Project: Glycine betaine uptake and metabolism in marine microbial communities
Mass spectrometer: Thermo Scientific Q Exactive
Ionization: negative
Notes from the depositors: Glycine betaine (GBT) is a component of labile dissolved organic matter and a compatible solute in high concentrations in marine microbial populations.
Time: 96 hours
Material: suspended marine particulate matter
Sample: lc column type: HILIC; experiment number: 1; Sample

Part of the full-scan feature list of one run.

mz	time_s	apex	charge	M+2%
336.889	1289	4.0e5	-	-
303.903	1289	4.0e5	-	-
389.871	1289	2.8e5	-	-
495.836	1289	2.5e5	-	-
60.980	1289	1.7e5	-	-
61.005	1289	1.4e5	-	-
431.856	1289	1.2e5	-	-
228.932	1290	7.3e5	-	-
334.897	1290	6.0e5	-	-
294.904	1290	5.6e5	-	-
80.011	1290	5.4e5	-	-
367.882	1290	2.8e5	-	-
440.860	1290	2.1e5	-	-
397.859	1290	1.7e5	-	-
186.078	1292	7.5e5	-	-
184.062	1292	7.1e5	-	-
134.071	1292	6.4e5	-	-
161.083	1292	6.3e5	-	-
228.089	1292	6.0e5	-	-
203.094	1292	5.9e5	-	-
173.083	1292	5.6e5	-	-
198.078	1292	5.5e5	-	-
174.078	1292	5.5e5	-	-
191.093	1292	5.3e5	-	-
226.073	1292	5.1e5	-	-
119.060	1292	4.5e5	-	-
182.047	1292	4.3e5	-	-
241.084	1292	4.2e5	-	-
162.078	1292	4.0e5	-	-
196.062	1292	3.6e5	-	-
243.100	1292	3.6e5	-	-
240.089	1292	3.6e5	-	-
210.078	1292	3.3e5	-	-
225.089	1292	2.7e5	-	-
200.094	1292	2.6e5	-	-
213.089	1292	2.5e5	-	-
